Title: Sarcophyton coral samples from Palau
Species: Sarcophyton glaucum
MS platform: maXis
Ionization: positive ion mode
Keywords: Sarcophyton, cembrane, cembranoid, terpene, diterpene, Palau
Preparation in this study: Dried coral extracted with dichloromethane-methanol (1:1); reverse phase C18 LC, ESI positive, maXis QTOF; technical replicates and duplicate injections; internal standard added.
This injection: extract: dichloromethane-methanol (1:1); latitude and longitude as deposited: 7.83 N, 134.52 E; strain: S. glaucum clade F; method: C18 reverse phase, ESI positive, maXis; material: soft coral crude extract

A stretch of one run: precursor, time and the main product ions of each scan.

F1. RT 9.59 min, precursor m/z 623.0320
m/z 289.9323 / 4, 331.9444 / 9, 351.9517 / 6, 393.9643 / 15, 413.9714 / 10, 415.9661 / 10, 455.9825 / 15, 457.9778 / 4, 475.9906 / 17, 477.9860 / 31, 478.9845 / 4, 540.0043 / 77, 541.0065 / 10, 558.0148 / 26, 623.0321 / 100

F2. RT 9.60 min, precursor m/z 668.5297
m/z 90.0084 / 3, 108.0220 / 19, 129.9796 / 3, 147.9916 / 9, 261.0969 / 12, 334.2990 / 7, 352.3132 / 100, 353.3169 / 27, 354.3206 / 4, 398.3005 / 4, 416.3142 / 29, 417.3181 / 8, 418.3135 / 2, 540.4753 / 6, 541.4798 / 2, 542.4844 / 3, 558.4858 / 6, 559.4880 / 3, 560.5015 / 3, 665.4963 / 9, 666.5073 / 5, 666.5831 / 3

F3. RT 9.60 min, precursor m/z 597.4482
m/z 245.1348 / 1, 273.1359 / 2, 319.2200 / 1, 323.1892 / 1, 339.1838 / 14, 340.1868 / 2, 341.1999 / 24, 342.2024 / 8, 343.2180 / 9, 344.2239 / 2, 405.2942 / 4, 475.3753 / 1, 579.4370 / 1, 594.4211 / 6, 595.4321 / 64, 597.4476 / 100

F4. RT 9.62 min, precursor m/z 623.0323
m/z 289.9316 / 5, 331.9440 / 9, 351.9521 / 7, 353.9484 / 4, 373.9561 / 4, 393.9641 / 20, 413.9699 / 10, 415.9656 / 9, 455.9835 / 15, 457.9800 / 5, 475.9905 / 19, 477.9853 / 28, 540.0038 / 76, 541.0069 / 8, 558.0158 / 25, 623.0316 / 100

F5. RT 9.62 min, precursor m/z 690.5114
m/z 121.0770 / 2, 124.0129 / 1, 149.0722 / 1, 151.0555 / 1, 169.9769 / 2, 275.1896 / 2, 325.2659 / 4, 374.2953 / 19, 375.2967 / 4, 376.3120 / 4, 383.2093 / 2, 383.3624 / 1, 385.2260 / 2, 392.3055 / 1, 438.2953 / 39, 439.2979 / 11, 440.2896 / 4, 555.4622 / 1, 622.4963 / 1, 626.5131 / 27, 627.4569 / 2, 627.5183 / 14, 628.4470 / 1, 628.5184 / 4, 675.4914 / 1, 687.4819 / 14, 688.4899 / 8, 690.5114 / 100

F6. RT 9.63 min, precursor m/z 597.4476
m/z 339.1842 / 33, 340.1866 / 7, 341.1996 / 21, 342.2045 / 5, 343.2154 / 7, 475.3706 / 2, 595.4325 / 100, 597.4478 / 71

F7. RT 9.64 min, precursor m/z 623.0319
m/z 269.9251 / 4, 289.9317 / 5, 329.9496 / 4, 331.9443 / 11, 351.9521 / 7, 353.9486 / 4, 373.9575 / 4, 393.9644 / 21, 395.9601 / 4, 413.9698 / 13, 415.9660 / 11, 455.9837 / 17, 457.9814 / 6, 475.9895 / 22, 477.9857 / 35, 478.9862 / 4, 540.0044 / 87, 541.0055 / 9, 558.0158 / 32, 623.0317 / 100

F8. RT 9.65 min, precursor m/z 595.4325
m/z 93.0439 / 1, 119.0629 / 1, 121.0793 / 1, 133.0794 / 1, 147.0948 / 1, 161.1116 / 1, 273.1359 / 1, 299.1881 / 2, 310.3014 / 1, 337.1689 / 3, 338.1690 / 1, 339.1841 / 33, 340.1881 / 8, 341.1997 / 20, 342.2024 / 2, 343.2143 / 2, 475.3689 / 2, 498.2766 / 1, 592.4197 / 1, 592.6807 / 2, 593.4188 / 10, 593.5085 / 2, 595.4327 / 100

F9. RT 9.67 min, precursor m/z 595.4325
m/z 187.0911 / 1, 273.1364 / 1, 299.1889 / 1, 337.1685 / 1, 339.1845 / 31, 340.1878 / 8, 341.1994 / 9, 342.2012 / 2, 343.2152 / 1, 593.4167 / 4, 595.4328 / 100

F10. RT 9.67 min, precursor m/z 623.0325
m/z 289.9327 / 4, 331.9453 / 8, 351.9524 / 7, 393.9640 / 15, 413.9710 / 10, 415.9662 / 10, 455.9836 / 16, 457.9783 / 5, 475.9909 / 16, 477.9863 / 28, 540.0046 / 81, 541.0068 / 9, 558.0143 / 24, 567.4382 / 4, 623.0317 / 100

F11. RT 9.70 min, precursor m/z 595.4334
m/z 337.1696 / 4, 339.1845 / 38, 340.1874 / 10, 341.1994 / 8, 342.2018 / 1, 343.2144 / 1, 593.4188 / 6, 595.4331 / 100

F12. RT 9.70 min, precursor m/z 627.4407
m/z 149.1104 / 1, 163.0877 / 1, 308.2832 / 1, 311.2063 / 1, 323.1899 / 3, 325.2029 / 4, 326.2094 / 1, 327.2212 / 2, 339.1821 / 1, 341.2006 / 1, 369.1963 / 1, 371.2133 / 2, 372.2081 / 1, 373.2298 / 4, 374.2293 / 1, 542.0081 / 1, 567.4372 / 11, 568.4393 / 4, 569.4524 / 2, 606.6205 / 2, 607.6255 / 1, 624.0341 / 8, 624.4316 / 1, 624.5181 / 2, 625.0353 / 2, 625.4391 / 5, 625.5264 / 1, 627.4395 / 100

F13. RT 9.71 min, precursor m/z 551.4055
m/z 135.0961 / 1, 296.3228 / 2, 299.1873 / 2, 301.2057 / 1, 323.1880 / 5, 324.1929 / 1, 325.1997 / 1, 534.5880 / 1, 548.5533 / 1, 551.4057 / 100

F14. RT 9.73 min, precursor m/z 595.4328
m/z 105.0436 / 1, 131.0620 / 1, 159.0563 / 2, 241.1058 / 1, 260.2239 / 2, 277.1667 / 2, 323.1862 / 4, 324.1866 / 1, 325.2031 / 1, 337.1691 / 20, 338.1732 / 4, 339.1835 / 17, 340.1863 / 5, 341.1998 / 39, 342.2035 / 7, 343.2124 / 4, 441.3307 / 2, 563.4136 / 1, 577.4230 / 2, 579.4297 / 1, 581.4512 / 1, 592.4349 / 2, 592.5001 / 1, 592.6736 / 2, 593.4167 / 21, 593.5058 / 2, 593.6727 / 1, 595.4332 / 100

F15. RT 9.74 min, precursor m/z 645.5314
m/z 256.2503 / 8, 262.2399 / 67, 263.2415 / 12, 264.2562 / 62, 265.2571 / 12, 280.2516 / 43, 281.2531 / 9, 330.2682 / 10, 334.2992 / 6, 341.1983 / 14, 356.1850 / 7, 389.2277 / 6, 394.2672 / 23, 395.2704 / 7, 417.3062 / 7, 500.4802 / 100, 501.4843 / 31, 502.4944 / 90, 503.4968 / 32, 518.4902 / 78, 519.4938 / 27, 520.5050 / 78, 521.5090 / 28, 522.5129 / 8, 582.4827 / 38, 583.4824 / 19, 642.4810 / 17, 643.4891 / 82

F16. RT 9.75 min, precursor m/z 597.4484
m/z 339.1835 / 8, 340.1877 / 1, 341.2002 / 34, 342.2032 / 7, 343.2118 / 3, 594.4194 / 1, 595.4326 / 50, 597.4480 / 100

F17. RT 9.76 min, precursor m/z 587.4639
m/z 109.0774 / 1, 119.0587 / 1, 121.0769 / 1, 123.0920 / 1, 133.0780 / 1, 135.0929 / 1, 145.0786 / 1, 147.0951 / 1, 163.1314 / 1, 171.0943 / 1, 177.1464 / 1, 187.1282 / 1, 213.1478 / 1, 217.1047 / 1, 301.2031 / 2, 327.2179 / 1, 329.1980 / 5, 329.2492 / 1, 331.2155 / 15, 332.2178 / 6, 333.2224 / 1, 383.2082 / 1, 557.4591 / 3, 558.0082 / 2, 558.4596 / 2, 584.4356 / 4, 585.4478 / 29, 587.4634 / 100

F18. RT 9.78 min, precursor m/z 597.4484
m/z 323.1866 / 1, 339.1846 / 11, 340.1870 / 3, 341.2002 / 38, 342.2019 / 9, 343.2124 / 5, 594.4222 / 2, 595.4329 / 54, 597.4478 / 100

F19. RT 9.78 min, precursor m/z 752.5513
m/z 184.0546 / 2, 361.2639 / 3, 362.2672 / 2, 372.2815 / 3, 373.2845 / 1, 432.3046 / 8, 433.3069 / 3, 434.3156 / 1, 436.2796 / 4, 437.2898 / 2, 496.3051 / 7, 497.3091 / 3, 498.3033 / 1, 529.4971 / 2, 587.4979 / 1, 611.5391 / 1, 613.5504 / 1, 617.5186 / 1, 628.5278 / 5, 629.5262 / 2, 688.5515 / 26, 689.5532 / 10, 690.5560 / 3, 692.5303 / 6, 693.5294 / 3, 694.5392 / 1, 750.5352 / 2, 752.5499 / 100

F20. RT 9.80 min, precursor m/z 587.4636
m/z 107.0589 / 1, 135.0936 / 1, 237.2071 / 1, 301.2023 / 1, 327.1826 / 1, 329.1995 / 4, 330.2034 / 1, 331.2149 / 16, 332.2180 / 3, 557.4492 / 3, 558.0161 / 1, 558.4558 / 1, 584.4365 / 2, 584.4736 / 1, 585.4482 / 17, 587.4631 / 100

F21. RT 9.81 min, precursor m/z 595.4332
m/z 121.0770 / 2, 159.0971 / 2, 186.0486 / 2, 237.0593 / 2, 238.2395 / 8, 280.2520 / 5, 297.2794 / 10, 323.1887 / 4, 324.1930 / 1, 337.1691 / 12, 338.1681 / 2, 339.1832 / 53, 339.2896 / 10, 340.1870 / 11, 340.2963 / 3, 341.1992 / 33, 342.2029 / 4, 343.2144 / 20, 357.3006 / 1, 553.4554 / 2, 555.4703 / 3, 577.4209 / 5, 581.4567 / 2, 592.4414 / 2, 592.6764 / 2, 593.4186 / 32, 593.6823 / 2, 595.4319 / 100

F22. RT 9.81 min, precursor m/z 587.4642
m/z 95.0584 / 2, 107.0600 / 1, 119.0621 / 1, 123.0956 / 1, 135.0947 / 3, 145.0838 / 1, 147.0960 / 1, 157.0826 / 2, 161.1095 / 1, 177.1452 / 1, 187.1287 / 1, 237.2083 / 3, 269.2142 / 1, 287.2223 / 2, 301.1998 / 2, 323.1884 / 1, 327.2248 / 1, 329.1967 / 4, 330.2039 / 2, 331.2137 / 21, 332.2171 / 4, 383.2142 / 1, 557.4575 / 3, 558.0204 / 3, 558.4534 / 1, 584.4329 / 4, 585.4479 / 32, 587.4633 / 100

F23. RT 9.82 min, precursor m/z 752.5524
m/z 147.0957 / 3, 184.0551 / 4, 361.2658 / 10, 362.2674 / 5, 363.2025 / 6, 369.3408 / 4, 372.2811 / 5, 383.3585 / 4, 392.2841 / 7, 432.3016 / 11, 434.3139 / 4, 436.2819 / 6, 494.2909 / 5, 496.3027 / 21, 497.3030 / 5, 583.4099 / 4, 613.5535 / 4, 628.5273 / 6, 688.5481 / 34, 689.5071 / 5, 689.5518 / 14, 690.5516 / 4, 692.5178 / 7, 749.5367 / 8, 749.6010 / 4, 750.5375 / 10, 750.6272 / 8, 752.5493 / 100

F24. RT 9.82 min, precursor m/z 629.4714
m/z 323.1896 / 3, 325.2041 / 4, 327.2199 / 3, 371.2140 / 3, 373.2250 / 4, 567.4374 / 2, 626.5375 / 3, 627.4396 / 100

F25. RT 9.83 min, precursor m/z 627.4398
m/z 95.0571 / 1, 121.0436 / 1, 121.0767 / 1, 147.0945 / 1, 149.1138 / 1, 207.1563 / 1, 279.1860 / 1, 311.2114 / 1, 323.1900 / 4, 324.1915 / 1, 325.2046 / 4, 326.2097 / 1, 327.2208 / 2, 341.2018 / 1, 343.2171 / 1, 369.1952 / 1, 371.2143 / 4, 373.2249 / 3, 567.4348 / 1, 568.4427 / 1, 569.4525 / 2, 606.6164 / 1, 624.0333 / 9, 624.4395 / 1, 624.5179 / 2, 625.0309 / 2, 625.4426 / 7, 627.4401 / 100

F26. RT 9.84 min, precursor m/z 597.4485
m/z 237.0584 / 1, 238.2390 / 8, 239.2415 / 2, 280.2519 / 5, 297.2793 / 6, 298.2831 / 2, 323.1894 / 2, 339.1841 / 20, 339.2918 / 16, 340.1886 / 5, 340.2948 / 3, 341.1994 / 17, 342.2034 / 4, 343.2162 / 9, 344.2199 / 2, 345.1926 / 1, 459.3716 / 1, 553.4544 / 1, 555.4772 / 1, 577.4211 / 1, 595.4324 / 48, 597.4482 / 100

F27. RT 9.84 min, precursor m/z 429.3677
m/z 135.0576 / 4, 137.0725 / 5, 149.0753 / 18, 151.0539 / 3, 163.0919 / 17, 164.0950 / 4, 165.0712 / 100, 166.0741 / 13, 167.0509 / 5, 173.1119 / 4, 175.0927 / 6, 177.0717 / 19, 177.1081 / 4, 187.0935 / 5, 189.1095 / 3, 191.0887 / 21, 192.0932 / 3, 201.1087 / 3, 203.0898 / 3, 205.1053 / 15, 206.1116 / 4, 215.1260 / 3, 219.1224 / 11, 220.1257 / 3, 233.1368 / 3, 247.1548 / 4, 289.2072 / 3, 429.3678 / 13

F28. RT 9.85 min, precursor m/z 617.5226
m/z 267.9316 / 2, 269.9234 / 2, 289.9324 / 2, 291.9332 / 2, 331.9428 / 4, 333.9397 / 2, 351.9528 / 3, 353.9513 / 1, 358.1979 / 2, 359.2108 / 7, 361.2742 / 46, 362.2777 / 10, 363.2790 / 1, 373.9577 / 2, 393.9662 / 8, 395.9579 / 2, 413.9718 / 5, 415.9664 / 7, 455.9805 / 7, 457.9778 / 2, 475.9887 / 8, 477.9856 / 15, 540.0047 / 33, 558.0173 / 11, 614.4470 / 4, 614.4791 / 4, 615.4603 / 25, 617.5222 / 100

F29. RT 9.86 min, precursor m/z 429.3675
m/z 95.0579 / 3, 135.0578 / 4, 137.0729 / 6, 149.0734 / 12, 151.0542 / 3, 159.0618 / 2, 159.0964 / 4, 163.0920 / 15, 164.0939 / 2, 165.0710 / 100, 166.0743 / 10, 173.0763 / 2, 173.1129 / 3, 175.0936 / 6, 177.0731 / 16, 177.1084 / 4, 178.0737 / 3, 179.0866 / 2, 187.0924 / 4, 189.1091 / 3, 191.0892 / 18, 192.0921 / 2, 201.1108 / 3, 203.0889 / 3, 205.1059 / 14, 219.1217 / 9, 233.1403 / 5, 429.3670 / 13

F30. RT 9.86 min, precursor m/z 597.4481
m/z 237.0590 / 1, 238.2399 / 3, 280.2509 / 2, 281.2578 / 1, 297.2793 / 2, 323.1894 / 2, 339.1839 / 17, 339.2908 / 4, 340.1884 / 3, 340.2943 / 1, 341.2000 / 8, 342.2039 / 3, 343.2162 / 7, 344.2160 / 1, 473.3529 / 1, 539.4276 / 1, 553.4627 / 1, 555.4803 / 1, 594.4437 / 1, 595.4326 / 29, 597.4487 / 100

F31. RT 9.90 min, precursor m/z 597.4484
m/z 145.0802 / 1, 147.0971 / 1, 159.0969 / 2, 161.0737 / 2, 238.2397 / 2, 280.2472 / 2, 297.2745 / 3, 323.1899 / 3, 324.1938 / 1, 339.1834 / 22, 339.2934 / 5, 340.1885 / 5, 341.1988 / 25, 342.2054 / 6, 343.2139 / 14, 344.2198 / 2, 345.2003 / 1, 345.2275 / 1, 473.3571 / 2, 539.4030 / 3, 553.4609 / 3, 555.4710 / 2, 556.4667 / 1, 577.4295 / 1, 594.4222 / 2, 595.3340 / 1, 595.4325 / 52, 597.4474 / 100

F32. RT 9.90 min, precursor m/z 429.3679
m/z 95.0585 / 2, 109.0761 / 3, 135.0591 / 3, 137.0737 / 3, 149.0741 / 13, 159.0980 / 3, 163.0922 / 18, 165.0712 / 100, 166.0744 / 8, 173.1129 / 4, 175.0934 / 5, 177.0718 / 14, 177.1093 / 4, 179.0898 / 3, 187.0916 / 3, 189.1093 / 3, 191.0876 / 12, 192.0935 / 3, 201.1095 / 5, 203.0922 / 3, 205.1041 / 10, 219.1207 / 8, 233.1382 / 5, 247.1570 / 4, 261.1698 / 3, 401.3386 / 2, 427.2961 / 5, 429.3664 / 16

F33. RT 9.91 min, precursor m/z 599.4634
m/z 340.1859 / 1, 341.2012 / 13, 342.2023 / 3, 343.2158 / 16, 344.2209 / 3, 345.1984 / 2, 345.2320 / 2, 555.4709 / 1, 596.4338 / 7, 597.4484 / 52, 599.4631 / 100

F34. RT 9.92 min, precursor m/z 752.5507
m/z 121.0781 / 2, 259.2292 / 2, 276.2555 / 13, 300.2792 / 2, 361.2661 / 8, 362.2679 / 2, 372.2807 / 5, 392.2853 / 3, 396.3420 / 3, 432.3030 / 6, 433.3020 / 2, 434.3174 / 2, 436.2845 / 5, 496.3023 / 7, 497.3203 / 2, 558.5213 / 5, 613.5547 / 2, 628.5242 / 7, 629.5300 / 4, 688.5520 / 38, 689.5519 / 15, 690.5545 / 3, 692.5291 / 5, 693.5292 / 3, 749.5244 / 12, 750.5287 / 7, 750.6281 / 3, 752.5496 / 100

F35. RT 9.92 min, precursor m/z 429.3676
m/z 95.0590 / 4, 109.0755 / 5, 135.0562 / 5, 137.0733 / 4, 149.0752 / 11, 149.1121 / 3, 150.0776 / 3, 151.0532 / 3, 163.0906 / 15, 164.0963 / 3, 165.0708 / 100, 166.0733 / 10, 173.0755 / 3, 175.0937 / 8, 177.0711 / 14, 177.1059 / 3, 178.0729 / 3, 187.0923 / 4, 191.0892 / 12, 191.1259 / 4, 192.0930 / 4, 201.1086 / 7, 205.1044 / 13, 206.1092 / 4, 215.1267 / 4, 219.1233 / 7, 427.3034 / 9, 429.3695 / 13

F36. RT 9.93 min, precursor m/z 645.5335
m/z 95.0571 / 6, 121.0767 / 6, 126.0079 / 7, 256.2506 / 8, 262.2404 / 28, 263.2448 / 6, 264.2567 / 84, 265.2597 / 23, 280.2512 / 35, 281.2567 / 9, 325.2047 / 5, 327.2188 / 6, 341.2007 / 12, 392.2505 / 7, 500.4797 / 47, 501.4842 / 13, 502.4959 / 95, 503.4995 / 46, 518.4905 / 51, 519.4963 / 14, 520.5064 / 100, 521.5090 / 33, 522.5101 / 9, 582.4569 / 6, 583.4609 / 7, 627.5216 / 6, 642.4779 / 22, 643.4865 / 41

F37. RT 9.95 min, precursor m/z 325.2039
m/z 90.9482 / 18, 98.9868 / 15, 108.9804 / 13, 165.0424 / 12, 173.1137 / 17, 184.8702 / 14, 235.1207 / 18, 238.8618 / 12, 282.3028 / 40, 323.1831 / 17, 325.2018 / 100

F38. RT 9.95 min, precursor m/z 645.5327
m/z 95.0600 / 5, 121.0757 / 8, 126.0065 / 5, 262.2399 / 24, 263.2421 / 5, 264.2558 / 77, 265.2604 / 14, 280.2516 / 36, 281.2532 / 9, 325.2065 / 5, 327.2200 / 6, 341.2000 / 18, 392.2487 / 4, 500.4801 / 38, 501.4812 / 11, 502.4960 / 100, 503.4979 / 35, 504.5086 / 7, 518.4894 / 42, 519.4925 / 13, 520.5076 / 99, 521.5104 / 44, 522.5163 / 9, 582.4534 / 6, 583.4664 / 8, 627.5240 / 7, 642.4801 / 34, 643.4831 / 49

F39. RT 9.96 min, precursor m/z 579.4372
m/z 95.0583 / 1, 107.0602 / 1, 121.0785 / 1, 133.0797 / 1, 135.0942 / 2, 137.1089 / 2, 145.0797 / 1, 147.0967 / 1, 149.1104 / 1, 151.0907 / 1, 161.1113 / 1, 173.1157 / 1, 175.1283 / 1, 179.0873 / 2, 184.8724 / 1, 187.1298 / 1, 281.2819 / 1, 282.2689 / 1, 323.1890 / 9, 324.1934 / 2, 325.2027 / 5, 326.2059 / 1, 327.1862 / 1, 327.2204 / 6, 576.4173 / 2, 576.4647 / 2, 577.4223 / 28, 579.4367 / 100

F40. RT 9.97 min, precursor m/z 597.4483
m/z 323.1899 / 1, 339.1838 / 3, 340.1886 / 1, 341.2005 / 5, 342.2042 / 1, 343.2146 / 6, 344.2195 / 1, 403.3142 / 1, 404.3144 / 1, 594.4225 / 1, 595.4335 / 8, 597.4491 / 100

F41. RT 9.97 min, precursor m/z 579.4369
m/z 95.0577 / 1, 105.0439 / 1, 107.0598 / 1, 109.0753 / 1, 119.0607 / 1, 121.0747 / 1, 123.0569 / 1, 133.0806 / 1, 147.0946 / 1, 151.0887 / 1, 159.0941 / 1, 161.1099 / 1, 175.0912 / 1, 177.0700 / 1, 213.1472 / 1, 323.1894 / 9, 324.1921 / 3, 325.2030 / 4, 326.2053 / 1, 327.2216 / 3, 576.4102 / 2, 576.4604 / 1, 577.3290 / 1, 577.4227 / 24, 579.4369 / 100

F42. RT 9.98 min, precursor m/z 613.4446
m/z 119.0648 / 1, 121.0436 / 1, 180.0449 / 2, 200.1449 / 1, 261.0966 / 2, 265.1820 / 1, 297.1674 / 2, 299.1912 / 1, 339.1802 / 5, 340.1844 / 1, 354.1332 / 1, 355.2155 / 5, 356.2219 / 2, 357.1956 / 17, 358.2018 / 4, 359.2140 / 5, 361.2123 / 1, 553.4285 / 1, 555.4005 / 2, 556.4038 / 1, 595.4310 / 5, 596.4390 / 4, 597.4454 / 1, 610.4422 / 3, 610.5101 / 2, 610.6774 / 1, 611.4620 / 20, 613.4451 / 100

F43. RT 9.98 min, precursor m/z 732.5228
m/z 95.0577 / 3, 133.0783 / 2, 147.0962 / 3, 161.1126 / 4, 182.0397 / 3, 184.0550 / 6, 203.1625 / 4, 349.1909 / 6, 358.3044 / 3, 361.2666 / 7, 376.2955 / 2, 383.3591 / 13, 384.3631 / 3, 416.3073 / 18, 417.3128 / 5, 480.3068 / 26, 481.3134 / 6, 565.4224 / 3, 610.5207 / 5, 611.5235 / 2, 626.5151 / 4, 668.5258 / 29, 669.5275 / 14, 670.5224 / 3, 729.5435 / 6, 730.5506 / 6, 730.5958 / 4, 732.5231 / 100

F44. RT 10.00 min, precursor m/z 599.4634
m/z 339.1837 / 1, 340.1852 / 2, 341.2006 / 5, 343.2159 / 19, 344.2175 / 3, 596.4347 / 9, 597.4479 / 59, 599.4637 / 100

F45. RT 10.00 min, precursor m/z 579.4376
m/z 95.0581 / 3, 107.0589 / 1, 109.0766 / 2, 121.0768 / 2, 133.0782 / 2, 135.0916 / 1, 145.0795 / 1, 151.0907 / 1, 161.1112 / 2, 165.0719 / 1, 175.1271 / 1, 179.0845 / 1, 187.1297 / 1, 243.1953 / 1, 323.1887 / 18, 324.1937 / 2, 325.2035 / 6, 327.2206 / 4, 343.2149 / 1, 576.4240 / 1, 576.4594 / 2, 577.4220 / 48, 579.4370 / 100

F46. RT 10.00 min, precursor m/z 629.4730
m/z 292.2508 / 3, 310.2658 / 3, 325.2049 / 10, 327.2202 / 7, 343.2170 / 2, 371.2108 / 18, 372.2133 / 3, 373.2255 / 15, 374.2321 / 4, 375.2423 / 2, 567.4366 / 13, 568.4385 / 5, 569.4537 / 3, 626.4446 / 5, 626.5338 / 5, 627.4597 / 100, 629.4721 / 73

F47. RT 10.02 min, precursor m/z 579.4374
m/z 93.0421 / 1, 95.0589 / 1, 133.0788 / 1, 145.0806 / 1, 300.2198 / 1, 301.2097 / 1, 312.2227 / 1, 323.1881 / 11, 324.1933 / 2, 325.2031 / 3, 326.2071 / 1, 327.2202 / 2, 532.4452 / 1, 544.4485 / 1, 562.4643 / 1, 576.4266 / 1, 576.4673 / 2, 577.4216 / 8, 579.4374 / 100

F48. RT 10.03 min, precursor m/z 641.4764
m/z 108.0222 / 2, 262.2412 / 4, 264.2550 / 6, 280.2514 / 3, 323.1867 / 4, 325.2032 / 4, 329.1989 / 2, 341.2010 / 1, 352.3128 / 9, 381.1954 / 2, 382.2002 / 4, 383.2115 / 5, 385.2294 / 9, 416.3103 / 4, 500.4778 / 6, 502.4951 / 9, 518.4884 / 4, 519.4924 / 2, 520.5044 / 10, 579.4378 / 15, 580.4401 / 5, 581.4542 / 17, 582.4542 / 8, 583.4615 / 3, 638.4478 / 15, 638.5531 / 2, 639.4591 / 34, 641.4749 / 100

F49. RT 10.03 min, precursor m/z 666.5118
m/z 147.9916 / 7, 152.0472 / 3, 251.1835 / 2, 355.2155 / 10, 374.2965 / 14, 375.3009 / 4, 376.3089 / 3, 407.2705 / 2, 422.2654 / 3, 438.2970 / 36, 439.2987 / 10, 440.3010 / 4, 540.4754 / 4, 542.4870 / 7, 558.4854 / 3, 560.4980 / 9, 586.5176 / 2, 599.4641 / 3, 602.5110 / 32, 603.5147 / 11, 604.5186 / 4, 609.4527 / 3, 611.4639 / 15, 612.4943 / 11, 613.4961 / 4, 663.5078 / 5, 664.5262 / 5, 666.5093 / 100

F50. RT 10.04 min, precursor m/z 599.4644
m/z 339.1828 / 1, 340.1860 / 1, 341.1997 / 6, 342.2001 / 2, 343.2164 / 14, 344.2189 / 4, 345.2300 / 1, 553.4602 / 1, 583.4689 / 1, 596.4368 / 21, 597.4470 / 37, 599.4629 / 100

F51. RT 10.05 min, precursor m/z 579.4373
m/z 321.1704 / 1, 323.1880 / 8, 324.1915 / 2, 325.2042 / 2, 327.1837 / 1, 327.2187 / 1, 544.4487 / 1, 576.4603 / 1, 577.4229 / 8, 579.4374 / 100
